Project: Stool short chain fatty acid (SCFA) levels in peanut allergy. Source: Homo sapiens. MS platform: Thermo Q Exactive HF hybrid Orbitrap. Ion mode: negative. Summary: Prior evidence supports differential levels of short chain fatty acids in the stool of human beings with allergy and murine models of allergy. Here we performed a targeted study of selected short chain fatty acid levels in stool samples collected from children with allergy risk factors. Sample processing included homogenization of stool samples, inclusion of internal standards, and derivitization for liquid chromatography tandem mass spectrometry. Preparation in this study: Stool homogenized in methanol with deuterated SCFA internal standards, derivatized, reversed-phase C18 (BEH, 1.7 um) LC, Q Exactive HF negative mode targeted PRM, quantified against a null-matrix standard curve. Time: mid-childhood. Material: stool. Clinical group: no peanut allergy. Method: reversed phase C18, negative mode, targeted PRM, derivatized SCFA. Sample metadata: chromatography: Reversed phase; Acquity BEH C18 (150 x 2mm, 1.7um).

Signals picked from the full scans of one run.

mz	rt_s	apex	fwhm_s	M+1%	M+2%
157.0864	241	2.6e4	3	-	-
185.0816	241	2.0e4	4	-	-
199.0975	241	1.8e4	1	-	-
164.0348	241	1.5e4	2	-	-
162.9821	241	1.4e4	1	-	-
253.1450	241	1.0e4	2	-	-
255.2335	241	9.0e3	1	-	-
269.2129	241	1.7e4	3	-	-
207.0510	241	1.5e4	5	-	-
209.0665	243	1.9e4	11	-	-
294.8311	244	2.6e4	4	-	-
397.8266	244	2.6e4	3	-	-
455.7877	244	2.5e4	3	-	-
220.8492	244	2.4e4	3	-	-
258.8571	244	2.3e4	4	-	-
453.8218	244	2.2e4	4	-	-
194.9055	244	2.1e4	4	-	-
388.8425	244	2.0e4	5	-	-
354.8294	244	2.0e4	4	-	-
217.8540	244	1.9e4	3	-	-
176.8837	244	1.9e4	4	-	-
357.8393	244	1.8e4	4	-	-
426.8294	244	1.8e4	3	-	-
236.8780	244	1.7e4	4	-	-
407.7821	244	1.7e4	2	-	-
266.8551	244	1.7e4	3	-	-
446.7671	244	1.7e4	3	-	-
172.9292	244	1.4e4	42	-	-
379.7872	244	1.4e4	2	-	-
408.8425	244	1.3e4	3	-	-
190.9469	244	1.3e4	3	-	-
177.9404	244	1.3e4	16	-	-
401.7692	244	1.3e4	3	-	-
300.9233	244	1.2e4	5	-	-
376.8865	244	1.0e4	4	-	-
247.8867	244	9.9e3	2	-	-
163.9407	244	2.7e4	16	-	-
378.7793	244	2.6e4	3	-	-
259.8564	244	2.3e4	3	-	-
171.9312	244	2.3e4	2	-	-
198.9212	244	2.2e4	4	-	-
286.8416	244	2.1e4	2	-	-
423.8507	244	2.1e4	5	-	-
195.9243	244	2.0e4	9	-	-
233.8563	244	1.9e4	3	-	-
408.8486	244	1.8e4	6	-	-
314.8513	244	1.8e4	4	-	-
385.8342	244	1.8e4	5	-	-
334.8427	244	1.7e4	3	-	-
199.9211	244	1.6e4	13	-	-
159.8862	244	1.6e4	6	-	-
171.9465	244	1.5e4	3	-	-
348.8126	244	1.4e4	2	-	-
267.9092	244	1.4e4	6	-	-
188.8873	244	1.4e4	16	-	-
255.8624	244	1.3e4	3	-	-
378.8524	244	1.2e4	2	-	-
465.8249	244	1.2e4	5	-	-
382.8624	244	1.2e4	3	-	-
381.7876	244	1.2e4	2	-	-
383.8578	244	1.2e4	3	-	-
161.9251	244	1.1e4	10	-	-
279.8616	244	1.1e4	3	-	-
468.8183	244	1.1e4	2	-	-
319.8103	244	1.0e4	2	-	-
359.8404	244	1.0e4	2	-	-
237.8882	244	2.7e4	7	-	-
420.8602	244	2.5e4	18	-	-
306.8597	244	2.3e4	6	-	-
198.8850	244	2.2e4	10	-	-
363.8765	244	2.1e4	10	-	-
388.8011	244	1.7e4	4	-	-
410.8433	244	1.7e4	5	-	-
419.8560	244	1.7e4	5	-	-
211.9144	244	1.5e4	7	-	-
441.8100	244	1.3e4	3	-	-
242.8749	244	1.2e4	2	-	-
344.8517	244	1.1e4	2	-	-
188.9416	244	9.3e3	4	-	-
235.9906	245	2.4e4	3	-	-
201.9059	245	2.4e4	6	-	-
325.8686	245	2.0e4	5	-	-
325.9070	245	1.9e4	13	-	-
373.8489	245	1.7e4	4	-	-
455.8222	245	1.6e4	9	-	-
391.8610	245	1.6e4	4	-	-
316.8703	245	1.5e4	5	-	-
253.9039	245	1.4e4	3	-	-
319.8898	245	1.4e4	10	-	-
154.9229	245	1.2e4	14	-	-
313.8500	245	1.1e4	3	-	-
451.8453	245	1.1e4	2	-	-
478.8185	245	1.0e4	6	-	-
437.8314	245	9.2e3	4	-	-
326.8803	245	8.9e3	3	-	-
312.8654	245	8.9e3	1	-	-
157.8623	245	2.5e4	11	-	-
273.9189	245	2.5e4	45	-	-
150.9337	245	2.0e4	7	-	-
249.9424	245	2.0e4	7	-	-
175.9413	245	1.6e4	5	-	-
267.9533	245	1.6e4	8	-	-
164.8949	245	1.4e4	11	-	-
159.9463	245	1.2e4	5	-	-
394.8425	245	9.5e3	5	-	-
181.0165	245	9.0e3	3	-	-
392.8706	245	2.4e4	15	-	-
152.9247	245	2.3e4	12	-	-
274.8594	245	2.2e4	7	-	-
387.8348	245	2.1e4	7	-	-
266.8733	245	1.8e4	12	-	-
297.9251	245	1.8e4	7	-	-
184.8948	245	1.7e4	10	-	-
326.8550	245	1.6e4	10	-	-
195.9068	245	1.6e4	10	-	-
349.9022	245	1.6e4	8	-	-
384.8580	245	1.4e4	5	-	-
187.8884	245	1.3e4	19	-	-
158.8924	245	1.3e4	9	-	-
364.8749	245	1.2e4	4	-	-
237.9247	245	1.2e4	46	-	-
157.9306	245	1.2e4	10	-	-
373.8880	245	1.1e4	6	-	-
305.8761	245	9.9e3	2	-	-
279.9023	245	9.5e3	2	-	-
204.9400	245	9.4e3	2	-	-
273.9237	246	2.2e4	15	-	-
223.9023	246	1.9e4	9	-	-
255.8224	246	1.8e4	13	-	-
303.8968	246	1.5e4	8	-	-
200.8806	246	1.4e4	10	-	-
283.9473	246	1.4e4	47	-	-
332.8974	246	1.2e4	10	-	-
414.8530	246	1.1e4	4	-	-
169.9070	246	9.8e3	5	-	-
289.8909	246	2.4e4	8	-	-
484.8351	246	2.3e4	8	-	-
401.8827	246	2.2e4	8	-	-
439.8153	246	2.0e4	8	-	-
159.8594	246	1.8e4	6	-	-
329.9077	246	1.5e4	13	-	-
201.9421	246	1.4e4	6	-	-
184.8893	246	1.4e4	12	-	-
252.8846	246	1.3e4	4	-	-
460.8581	246	1.3e4	18	-	-
451.8090	246	1.2e4	5	-	-
234.9343	246	1.2e4	4	-	-
354.8360	246	9.9e3	2	-	-
476.8333	246	9.0e3	5	-	-
213.8731	246	1.8e4	13	-	-
248.9222	246	1.6e4	8	-	-
345.8946	246	1.4e4	14	-	-
447.8150	246	1.3e4	4	-	-
153.9326	246	1.2e4	4	-	-
425.8461	246	1.2e4	3	-	-
277.9146	246	2.0e4	24	-	-
263.8898	246	1.9e4	9	-	-
281.0896	246	1.7e4	5	-	-
482.8126	246	1.7e4	17	-	-
249.0632	246	1.6e4	3	-	-
360.8817	246	1.1e4	6	-	-
353.8571	246	9.7e3	2	-	-
190.8816	246	7.8e3	2	-	-
464.8793	247	2.1e4	11	-	-
447.8277	247	2.0e4	8	-	-
291.8656	247	1.9e4	6	-	-
257.8196	247	1.9e4	17	-	-
277.9070	247	1.9e4	17	-	-
269.9066	247	1.7e4	21	-	-
299.8281	247	1.7e4	13	-	-
233.0069	247	1.6e4	4	-	-
435.8948	247	1.4e4	13	-	-
469.8706	247	1.2e4	6	-	-
263.9157	247	1.2e4	2	-	-
229.9526	247	1.1e4	6	-	-
266.9098	247	1.0e4	5	-	-
309.8801	247	9.6e3	37	-	-
492.8066	247	1.8e4	19	-	-
233.9993	247	1.2e4	3	-	-
398.8424	247	1.1e4	8	-	-
287.9132	247	9.1e3	2	-	-
488.8479	247	8.0e3	2	-	-
262.9208	247	8.6e3	2	-	-
282.9542	247	1.8e4	36	-	-
323.9010	247	1.3e4	12	-	-
407.8999	247	1.1e4	8	-	-
192.8901	247	9.4e3	3	-	-
255.9511	248	2.6e4	62	-	-
235.8615	248	2.4e4	12	-	-
403.8792	248	2.2e4	56	-	-
299.9913	248	2.2e4	4	-	-
365.8899	248	2.0e4	20	-	-
207.8777	248	1.9e4	11	-	-
388.8919	248	1.8e4	64	-	-
410.8133	248	1.6e4	22	-	-
377.8581	248	1.6e4	21	-	-
315.8643	248	1.6e4	31	-	-
213.8875	248	1.6e4	10	-	-
183.9128	248	1.4e4	18	-	-
237.9077	248	1.3e4	19	-	-
259.9197	248	1.3e4	5	-	-
359.8533	248	1.3e4	27	-	-
415.8673	248	1.2e4	2	-	-
325.8629	248	1.2e4	22	-	-
236.9123	248	1.0e4	27	-	-
295.9058	248	9.8e3	3	-	-
384.8757	248	7.7e3	2	-	-
171.9465	248	7.6e3	2	-	-
411.8944	248	2.5e4	27	-	-
277.8772	248	2.3e4	51	-	-
286.9128	248	1.6e4	13	-	-
249.9194	248	1.4e4	33	-	-
155.0707	248	1.0e4	4	-	-
345.8648	248	1.0e4	45	-	-
186.8923	248	9.9e3	2	-	-
211.9080	248	9.9e3	3	-	-
199.9395	248	9.1e3	3	-	-
338.8310	248	9.0e3	2	-	-
241.8922	248	1.7e4	33	-	-
267.8873	248	1.4e4	27	-	-
421.8433	248	1.4e4	27	-	-
240.9031	248	1.0e4	9	-	-
305.8760	248	7.9e3	3	-	-
252.8838	249	1.9e4	12	-	-
286.9086	249	2.7e4	43	-	-
167.8361	249	1.0e4	15	-	-
279.9551	249	2.2e4	57	-	-
327.8976	249	1.3e4	7	-	-
192.9707	249	1.0e4	26	-	-
309.8949	249	9.9e3	2	-	-
447.8147	249	6.8e3	2	-	-
339.8852	250	1.4e4	29	-	-
407.8730	250	1.4e4	20	-	-
386.8631	250	1.2e4	15	-	-
187.9340	250	8.4e3	17	-	-
369.9062	250	2.2e4	55	-	-
369.8614	250	2.2e4	47	-	-
318.8757	250	2.2e4	15	-	-
287.9063	250	2.1e4	16	-	-
303.9504	250	1.4e4	29	-	-
320.8716	250	1.3e4	17	-	-
355.8940	250	1.1e4	41	-	-
363.8895	250	8.3e3	6	-	-
225.9156	250	1.6e4	14	-	-
417.9258	250	1.2e4	63	-	-
303.9325	250	9.2e3	7	-	-
169.9069	250	8.0e3	3	-	-
271.9023	250	7.5e3	1	-	-
283.9297	250	1.3e4	35	-	-
254.8804	250	9.0e3	4	-	-
489.8720	250	7.9e3	7	-	-
231.8715	250	7.5e3	1	-	-
341.8666	250	7.3e3	3	-	-
279.9023	250	7.2e3	1	-	-
228.9942	251	1.0e4	6	-	-
239.0150	251	9.5e3	27	-	-
385.8685	251	6.3e3	3	-	-
229.8744	251	2.1e4	49	-	-
267.9092	251	1.0e4	18	-	-
436.8781	251	9.3e3	5	-	-
488.8478	251	7.8e3	5	-	-
181.9372	251	1.6e4	64	-	-
394.8425	251	9.0e3	7	-	-
341.9061	251	7.6e3	2	-	-
189.0529	251	7.0e3	1	-	-
222.9062	251	9.1e3	53	-	-
209.9292	251	8.3e3	12	-	-
337.8947	251	6.8e3	3	-	-
437.8491	252	2.2e4	57	-	-
321.9431	252	2.0e4	24	-	-
232.9447	252	1.8e4	62	-	-
295.8822	252	1.1e4	48	-	-
156.9151	252	9.7e3	5	-	-
169.0864	252	8.4e3	32	-	-
367.8157	252	8.0e3	1	-	-
263.9123	252	7.3e3	2	-	-
277.9233	252	6.7e3	1	-	-
343.8677	252	2.3e4	58	-	-
282.9501	252	2.2e4	58	-	-
351.9014	252	1.3e4	38	-	-
226.9005	252	1.0e4	21	-	-
326.8803	252	9.6e3	7	-	-
199.0021	252	8.8e3	6	-	-
190.9492	252	8.7e3	8	-	-
305.8611	252	8.1e3	8	-	-
399.9206	252	2.3e4	66	-	-
283.9547	252	7.4e3	4	-	-
216.9094	253	7.7e3	3	-	-
255.9187	253	7.1e3	2	-	-
174.9977	253	2.1e4	7	-	-
235.9922	253	2.0e4	8	-	-
276.9226	253	1.2e4	29	-	-
287.9132	253	9.3e3	9	-	-
266.9099	253	6.1e3	2	-	-
405.8767	254	2.0e4	38	-	-
288.9370	254	9.4e3	12	-	-
312.9359	254	8.8e3	5	-	-
214.1075	254	9.1e3	8	-	-
184.0247	254	8.3e3	3	-	-
215.9265	254	7.1e3	5	-	-
173.1178	255	9.5e3	39	-	-
207.0510	255	9.0e3	11	-	-
312.8589	255	8.0e3	2	-	-
319.1165	255	2.2e4	4	-	-
339.9121	255	2.0e4	2	-	-
354.8962	255	1.1e4	9	-	-
179.9023	255	9.0e3	4	-	-
262.9209	255	7.1e3	1	-	-
226.8978	255	6.4e3	2	-	-
252.8846	255	1.0e4	2	-	-
332.8974	255	1.0e4	2	-	-
282.8803	255	9.3e3	2	-	-
181.8971	255	7.5e3	3	-	-
203.8442	255	6.9e3	2	-	-
242.8751	255	6.8e3	3	-	-
246.1642	255	6.6e3	2	-	-
396.8827	255	9.4e3	14	-	-
270.9489	255	8.5e3	2	-	-
231.8539	255	6.7e3	4	-	-
171.9405	255	6.4e3	3	-	-
192.8901	255	6.2e3	2	-	-
327.9745	256	2.5e4	57	-	-
235.9626	256	1.9e4	27	-	-
226.9276	256	1.2e4	27	-	-
155.0455	256	1.1e4	38	-	-
189.0529	256	7.9e3	5	-	-
255.9187	256	7.4e3	7	-	-
207.9846	256	1.4e4	17	-	-
182.9456	256	9.4e3	3	-	-
323.9387	256	7.4e3	3	-	-
153.9326	256	7.3e3	2	-	-
297.9251	256	7.3e3	2	-	-
264.9143	256	7.1e3	6	-	-
307.8754	256	6.5e3	4	-	-
281.8553	256	9.7e3	10	-	-
309.8947	256	8.0e3	3	-	-
263.9157	256	5.5e3	2	-	-
373.9058	257	1.4e4	32	-	-
194.9883	257	9.4e3	55	-	-
401.9262	257	7.9e3	13	-	-
211.9080	257	8.6e3	8	-	-
333.8780	257	8.5e3	2	-	-
247.8851	257	7.0e3	3	-	-
189.8886	257	6.7e3	3	-	-
244.8883	257	7.4e3	5	-	-
319.8897	258	8.8e3	8	-	-
363.8766	258	8.8e3	8	-	-
163.0394	258	7.8e3	6	-	-
158.0145	258	7.2e3	2	-	-
218.9634	258	7.3e3	2	-	-
321.9043	258	1.5e4	88	-	-
429.8604	258	1.5e4	45	-	-
438.8747	258	8.4e3	3	-	-
242.8876	258	8.3e3	8	-	-
169.0500	258	7.0e3	5	-	-
247.9627	258	1.8e4	41	-	-
370.8873	258	1.6e4	94	-	-
433.8376	258	8.1e3	6	-	-
363.8896	258	8.0e3	21	-	-
240.9030	258	7.5e3	3	-	-
228.9637	258	7.4e3	5	-	-
354.9007	258	7.2e3	3	-	-
483.8550	258	7.1e3	3	-	-
201.8949	258	6.7e3	2	-	-
395.9620	258	5.3e3	2	-	-
369.9223	259	1.3e4	37	-	-
332.9226	259	1.1e4	14	-	-
243.0108	259	7.7e3	11	-	-
240.9247	259	5.8e3	1	-	-
174.9965	259	2.6e4	12	-	-
235.9904	259	2.4e4	11	-	-
288.9538	259	1.4e4	98	-	-
172.9820	259	1.3e4	47	-	-
199.9394	259	1.3e4	34	-	-
360.9750	259	8.8e3	10	-	-
303.9325	259	7.4e3	3	-	-
327.8601	259	6.6e3	4	-	-
281.0896	259	1.5e4	3	-	-
299.8282	259	8.0e3	3	-	-
315.9504	259	6.5e3	3	-	-
244.1544	259	5.8e3	2	-	-
356.9414	259	7.4e3	3	-	-
177.9404	260	6.8e3	6	-	-
250.9650	260	1.3e4	24	-	-
196.9466	260	1.2e4	25	-	-
218.9703	260	1.1e4	25	-	-
237.8976	260	8.5e3	10	-	-
442.8949	260	6.7e3	3	-	-
362.9417	260	6.5e3	2	-	-
257.8570	260	6.5e3	2	-	-
495.8470	260	1.2e4	28	-	-
327.8976	260	1.2e4	13	-	-
411.8556	260	1.1e4	31	-	-
232.7640	260	8.6e3	3	-	-
186.8876	260	7.8e3	3	-	-
266.9100	260	7.6e3	4	-	-
349.8430	260	7.3e3	2	-	-
283.9547	260	6.9e3	4	-	-
166.0139	261	1.2e4	4	-	-
199.0021	261	8.9e3	11	-	-
